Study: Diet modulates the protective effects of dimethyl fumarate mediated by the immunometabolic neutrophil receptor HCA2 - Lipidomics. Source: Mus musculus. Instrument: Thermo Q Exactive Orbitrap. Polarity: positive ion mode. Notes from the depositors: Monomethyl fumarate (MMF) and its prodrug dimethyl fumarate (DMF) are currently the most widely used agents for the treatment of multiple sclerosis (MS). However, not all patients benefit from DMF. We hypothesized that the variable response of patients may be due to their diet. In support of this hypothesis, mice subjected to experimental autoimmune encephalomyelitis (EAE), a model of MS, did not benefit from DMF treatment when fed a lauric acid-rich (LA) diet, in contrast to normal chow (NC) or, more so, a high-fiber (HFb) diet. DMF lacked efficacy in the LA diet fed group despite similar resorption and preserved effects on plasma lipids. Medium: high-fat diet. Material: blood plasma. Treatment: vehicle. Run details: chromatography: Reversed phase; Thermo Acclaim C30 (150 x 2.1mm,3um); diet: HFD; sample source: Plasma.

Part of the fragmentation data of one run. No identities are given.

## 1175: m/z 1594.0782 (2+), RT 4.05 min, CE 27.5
STRONG (> 15 %): 487.2809; 488.2842; 546.3549; 547.3577
WEAK (≤ 15 %): 341.3081; 538.3900; 539.3900; 548.3622; 1069.7200; 1070.7245

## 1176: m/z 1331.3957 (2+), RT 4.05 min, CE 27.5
STRONG (> 15 %): 487.2809; 546.3548; 547.3577
WEAK (≤ 15 %): 341.3069; 488.2839; 538.3877; 1069.7192; 1070.7238

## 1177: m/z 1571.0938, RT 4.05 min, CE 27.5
STRONG (> 15 %): 184.0739; 506.3627; 524.3727
WEAK (≤ 15 %): 258.1122; 341.3057; 487.2803; 538.3881; 546.3571; 674.5366; 969.5182; 1047.7493; 1378.1548

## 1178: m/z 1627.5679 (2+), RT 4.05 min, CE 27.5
STRONG (> 15 %): 487.2809; 546.3547; 1069.7134
WEAK (≤ 15 %): 238.5666; 244.0167; 448.2571; 488.2878; 538.3866; 544.8568; 547.3607; 933.4741; 1070.7295; 2237.1130

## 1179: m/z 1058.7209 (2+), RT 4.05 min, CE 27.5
STRONG (> 15 %): 184.0736; 234.3264; 241.8532; 307.1589; 487.2813; 506.3608; 524.3770; 546.3533; 727.1471; 729.7144; 901.0499; 1120.1531

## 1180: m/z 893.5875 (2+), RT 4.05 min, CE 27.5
STRONG (> 15 %): 133.0863; 311.2951
WEAK (≤ 15 %): 177.1120; 243.1237; 287.5936; 298.0428; 309.2781; 312.3001; 421.5927; 463.2565; 508.0189; 827.0925; 1267.8969; 1359.3003

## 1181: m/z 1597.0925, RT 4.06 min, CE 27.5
STRONG (> 15 %): 487.2810; 488.2868; 489.2886; 524.3736; 546.3563; 547.3564; 548.3597; 549.3587; 594.9210; 1125.5394
WEAK (≤ 15 %): 184.0735; 288.8832; 416.7676; 434.1169

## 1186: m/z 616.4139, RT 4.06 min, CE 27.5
STRONG (> 15 %): 91.9489; 192.8451; 243.1968; 311.2942; 399.3676; 433.6900; 498.1370; 557.1653

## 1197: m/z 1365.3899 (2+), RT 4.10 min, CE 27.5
STRONG (> 15 %): 487.2810; 546.3547; 547.3597
WEAK (≤ 15 %): 331.1057; 341.3085; 471.7507; 488.2862; 537.0031; 538.3901; 548.3674; 748.4260; 1069.7163; 1070.7173; 1542.4468

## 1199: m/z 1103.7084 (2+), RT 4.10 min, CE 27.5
STRONG (> 15 %): 487.2805; 488.2831; 546.3550; 547.3566
WEAK (≤ 15 %): 236.1990; 456.8647; 484.1411; 632.6292; 1069.7179; 1070.7300; 1297.8400; 1449.0551; 1866.6251; 2082.4790

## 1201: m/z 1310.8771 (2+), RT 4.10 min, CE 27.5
STRONG (> 15 %): 184.0743; 487.2809; 524.3727; 546.3554; 547.3619
WEAK (≤ 15 %): 418.3720; 488.2856; 525.3724; 823.1665; 1039.8861; 1069.7227; 1804.9327; 2242.1753; 2547.8149

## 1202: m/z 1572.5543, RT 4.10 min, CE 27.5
STRONG (> 15 %): 184.0740; 487.2807; 506.3650; 524.3730; 525.3738; 546.3542
WEAK (≤ 15 %): 131.9381; 195.9821; 216.4899; 219.3721; 487.3437; 488.2871; 607.2831; 1258.9037

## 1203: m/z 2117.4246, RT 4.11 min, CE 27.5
STRONG (> 15 %): 487.2816; 488.2839; 546.3533; 547.1140; 569.6743; 606.3408; 1291.4073; 1530.0817
WEAK (≤ 15 %): 183.0711; 247.6906; 368.4808; 507.5372; 596.5746; 1423.2897

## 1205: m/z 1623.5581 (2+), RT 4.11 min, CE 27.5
STRONG (> 15 %): 385.1693; 487.2829; 487.8050; 488.2868; 546.3557; 547.3616; 586.8503; 586.9456; 647.4621; 1262.3481; 1954.2048; 2575.8113

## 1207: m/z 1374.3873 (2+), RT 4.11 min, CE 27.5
STRONG (> 15 %): 487.2818; 488.2852; 546.3540; 547.3574
WEAK (≤ 15 %): 195.8929; 258.1845; 580.9355; 664.4301; 733.9474; 1079.4264; 1409.7042; 2289.4036; 2595.3904

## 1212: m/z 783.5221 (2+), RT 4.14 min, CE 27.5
STRONG (> 15 %): 133.0865; 184.0738; 311.2950
WEAK (≤ 15 %): 113.0601; 114.8958; 137.0598; 137.4532; 144.6864; 177.1124; 210.3107; 241.2983; 309.2792; 351.2597; 396.8288

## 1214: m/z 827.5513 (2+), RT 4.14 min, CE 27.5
STRONG (> 15 %): 133.0865; 309.2797; 311.2951; 312.2991
WEAK (≤ 15 %): 177.1122; 246.6514; 250.1875; 264.8437; 270.6895; 309.3459; 434.4002; 598.1227; 639.1855; 799.5527

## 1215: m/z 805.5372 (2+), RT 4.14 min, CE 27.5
STRONG (> 15 %): 133.0863; 311.2952
WEAK (≤ 15 %): 177.1130; 184.0745; 231.0688; 287.1527; 309.2795; 312.2989; 375.2013; 482.2919; 569.3697; 614.9253; 817.6967; 1166.4166

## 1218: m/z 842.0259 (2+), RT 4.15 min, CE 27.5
STRONG (> 15 %): 120.1862; 133.0858; 134.5595; 155.3058; 164.2646; 189.0683; 210.8168; 271.2431; 309.2802; 311.2968; 783.0695

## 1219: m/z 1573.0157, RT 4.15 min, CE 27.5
STRONG (> 15 %): 147.7135; 201.3087; 236.2010; 434.3094; 487.2791; 546.3575; 1020.7365
WEAK (≤ 15 %): 113.3116; 121.0580; 126.1014; 145.3574

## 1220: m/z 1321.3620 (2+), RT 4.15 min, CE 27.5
STRONG (> 15 %): 487.2824; 546.3547; 547.3571; 549.3107; 671.2606; 1026.9614; 1062.4910; 1097.9772; 1405.5400; 1810.4285; 2252.6516
WEAK (≤ 15 %): 298.8004

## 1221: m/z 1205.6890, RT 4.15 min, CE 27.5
STRONG (> 15 %): 91.9509; 104.1074; 487.2805; 546.3535
WEAK (≤ 15 %): 89.8901; 91.9559; 195.1602; 198.8533; 221.9758; 455.9763; 771.7325

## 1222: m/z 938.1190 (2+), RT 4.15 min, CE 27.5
STRONG (> 15 %): 133.0858; 177.1138; 208.3288; 216.0742; 248.0680; 271.6988; 281.6184; 309.2796; 311.2959; 312.2954; 383.7365; 458.1496; 832.7302; 1048.4294

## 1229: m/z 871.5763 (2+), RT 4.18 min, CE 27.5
STRONG (> 15 %): 133.0865; 309.2802; 311.2946
WEAK (≤ 15 %): 177.1129; 232.3469; 255.2891; 310.2835; 530.9200; 639.7216; 779.1871; 885.1888; 1173.2013; 1280.3571; 1499.6307

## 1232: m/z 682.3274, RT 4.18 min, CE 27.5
STRONG (> 15 %): 66.0580; 91.9483; 91.9542; 96.9866; 104.1073; 104.9953; 156.1210; 487.2801

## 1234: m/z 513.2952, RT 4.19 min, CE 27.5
STRONG (> 15 %): 91.9483; 91.9533; 146.9819; 513.2974

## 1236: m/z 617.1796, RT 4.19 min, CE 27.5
STRONG (> 15 %): 91.9472; 91.9527; 184.0736; 558.1710; 617.1786
WEAK (≤ 15 %): 73.0888; 77.9270; 115.1143; 118.1217; 249.1062; 364.0771; 375.7984

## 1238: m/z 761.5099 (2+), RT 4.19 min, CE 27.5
STRONG (> 15 %): 133.0865; 177.1127; 184.0736; 309.2785; 311.2949
WEAK (≤ 15 %): 105.4828; 113.0464; 119.9675; 144.3666; 194.7465; 206.2498

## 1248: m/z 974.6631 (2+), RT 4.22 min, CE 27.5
STRONG (> 15 %): 157.9325; 192.2673; 203.3316; 213.9228; 237.8531; 309.2805; 309.3938; 323.2602; 370.9868; 374.1250; 647.1835; 882.8765; 1088.2126; 1674.6772

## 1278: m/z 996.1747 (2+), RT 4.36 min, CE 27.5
STRONG (> 15 %): 252.7366; 263.7851; 297.1967; 309.2796; 310.2852; 410.2111; 643.0501; 742.6619
WEAK (≤ 15 %): 138.6590; 140.2624

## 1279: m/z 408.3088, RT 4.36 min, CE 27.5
STRONG (> 15 %): 81.0186; 91.9489; 91.9544; 127.1382; 382.0204

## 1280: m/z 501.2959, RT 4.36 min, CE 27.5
STRONG (> 15 %): 91.9504; 146.9819; 355.3240; 501.2950
WEAK (≤ 15 %): 469.6898

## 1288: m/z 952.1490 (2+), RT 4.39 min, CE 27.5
STRONG (> 15 %): 133.0858; 177.1127; 193.8016; 281.1211; 309.2793; 323.2594; 533.8538; 938.1120; 1172.3368
WEAK (≤ 15 %): 154.0324; 155.2085; 160.7954

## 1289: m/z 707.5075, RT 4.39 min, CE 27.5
STRONG (> 15 %): 91.9488; 91.9543; 707.5100
WEAK (≤ 15 %): 197.9570; 299.1607

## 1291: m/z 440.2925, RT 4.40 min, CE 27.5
STRONG (> 15 %): 358.3107; 440.2946
WEAK (≤ 15 %): 78.0370; 91.9519; 134.0648; 138.1285; 153.1060; 225.1691; 271.9174; 383.0382

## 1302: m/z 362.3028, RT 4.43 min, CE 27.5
STRONG (> 15 %): 362.3040
WEAK (≤ 15 %): 52.1802; 56.6938; 59.5163; 66.2941; 72.3943; 73.3152; 91.9519; 207.3878; 261.5293

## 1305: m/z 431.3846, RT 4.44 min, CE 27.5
STRONG (> 15 %): 63.0501; 91.9525; 249.7842; 396.2707; 405.2372

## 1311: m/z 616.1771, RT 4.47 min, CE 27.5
STRONG (> 15 %): 91.9524; 557.1639; 616.1810
WEAK (≤ 15 %): 109.1501; 148.0950; 238.0605; 287.3345; 480.9216

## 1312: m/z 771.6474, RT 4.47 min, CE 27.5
STRONG (> 15 %): 63.9886; 89.0599; 91.9519; 104.8900; 111.0441; 133.0862; 220.8636; 288.1364; 411.3095

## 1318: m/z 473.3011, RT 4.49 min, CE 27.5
STRONG (> 15 %): 91.9492; 114.1090; 227.2849; 403.4008

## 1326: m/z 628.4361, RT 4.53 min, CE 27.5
STRONG (> 15 %): 91.9517; 104.1074; 184.0740
WEAK (≤ 15 %): 86.0970

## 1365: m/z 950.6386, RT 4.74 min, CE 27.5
STRONG (> 15 %): 89.0599; 259.1701
WEAK (≤ 15 %): 87.0441; 91.9512; 133.0864; 203.1076; 259.1980; 309.2791; 398.8575; 415.1788; 471.2361; 525.2855; 527.3018; 543.2943

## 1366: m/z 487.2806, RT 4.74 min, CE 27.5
STRONG (> 15 %): 91.9485; 146.9825; 341.3067; 487.2824
WEAK (≤ 15 %): 91.9546; 117.0656; 190.9280; 346.3371

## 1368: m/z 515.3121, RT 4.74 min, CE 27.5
STRONG (> 15 %): 91.9516; 146.9829; 369.3369; 515.3123
WEAK (≤ 15 %): 225.1776

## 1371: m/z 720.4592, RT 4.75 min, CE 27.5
STRONG (> 15 %): 184.0740; 441.2346; 459.2499
WEAK (≤ 15 %): 52.0250; 55.9054; 73.9143; 89.0597; 91.9485; 91.9543; 445.7293; 502.2927; 544.9019; 591.0550; 653.9182

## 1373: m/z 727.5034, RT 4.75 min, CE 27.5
STRONG (> 15 %): 91.9492; 448.2818; 466.2949
WEAK (≤ 15 %): 89.0603; 134.1663; 145.1766; 191.9468; 309.2785; 509.3346; 526.6718; 597.4039

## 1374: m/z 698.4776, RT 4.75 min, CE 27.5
STRONG (> 15 %): 62.0605; 91.9533; 219.1748; 339.2910

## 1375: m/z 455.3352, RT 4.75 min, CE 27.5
STRONG (> 15 %): 455.3358
WEAK (≤ 15 %): 91.9482; 91.9542; 93.9562; 142.8508

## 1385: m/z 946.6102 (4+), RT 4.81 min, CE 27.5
STRONG (> 15 %): 296.6410; 307.2650; 309.2787; 310.2831; 322.8067; 324.4442; 359.1069; 489.0685; 574.3942; 936.0078; 990.8733; 1033.1812; 1676.6267

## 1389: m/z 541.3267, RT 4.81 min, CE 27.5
STRONG (> 15 %): 91.9498; 106.0945; 129.8236; 146.9819; 164.0950; 451.1624; 541.3235

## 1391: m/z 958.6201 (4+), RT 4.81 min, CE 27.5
STRONG (> 15 %): 309.2790; 310.2829
WEAK (≤ 15 %): 283.1764; 371.2284; 390.8004; 462.3308; 638.3365; 958.6069; 1660.1532; 2199.6658

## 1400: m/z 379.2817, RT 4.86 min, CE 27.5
STRONG (> 15 %): 91.9521; 267.1573; 379.2829
WEAK (≤ 15 %): 65.9418; 331.0440

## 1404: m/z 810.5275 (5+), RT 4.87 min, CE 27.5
STRONG (> 15 %): 309.2787; 627.4616; 751.4522; 810.5291; 1262.3816; 2796.2876; 3347.6560
WEAK (≤ 15 %): 353.8344; 419.8997; 466.4207; 707.4725; 850.4482

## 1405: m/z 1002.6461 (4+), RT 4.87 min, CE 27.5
STRONG (> 15 %): 309.2422; 309.2782; 310.2831; 1598.5492; 1614.5620; 3036.1621; 3305.7207; 3344.2615
WEAK (≤ 15 %): 309.5207; 332.7825; 362.4401; 447.9113

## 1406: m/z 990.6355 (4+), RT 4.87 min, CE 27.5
STRONG (> 15 %): 295.1167; 309.2788; 310.2842; 337.1017; 355.7857; 438.3346; 493.8714; 508.1726

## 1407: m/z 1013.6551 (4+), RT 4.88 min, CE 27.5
STRONG (> 15 %): 307.2638; 309.2787; 310.2823; 508.1685; 1599.6823
WEAK (≤ 15 %): 328.0419; 562.8415; 1465.4459

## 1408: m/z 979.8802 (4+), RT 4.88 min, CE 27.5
STRONG (> 15 %): 307.2634; 309.2790; 3427.0400
WEAK (≤ 15 %): 310.2809; 508.1987; 521.1882; 1830.8826

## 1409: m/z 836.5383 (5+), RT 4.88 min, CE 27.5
STRONG (> 15 %): 309.2785; 310.2862; 569.2070; 653.4824; 664.6163; 777.4758; 836.5366; 1122.2394; 1599.5880; 3623.9519; 3899.9014
WEAK (≤ 15 %): 304.2786; 363.4109; 394.7965

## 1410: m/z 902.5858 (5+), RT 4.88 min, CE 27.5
STRONG (> 15 %): 309.2797; 310.2829; 994.3929; 2005.1726; 3455.2380; 3537.1917; 3790.1079
WEAK (≤ 15 %): 603.5396

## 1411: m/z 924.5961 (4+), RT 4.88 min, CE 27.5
STRONG (> 15 %): 309.2793; 310.2826; 508.3138; 623.7722; 629.0551; 1036.6549; 1256.7437; 1797.8904; 1842.3225; 2029.7220; 2450.3096
WEAK (≤ 15 %): 271.3639; 306.2538; 439.8973
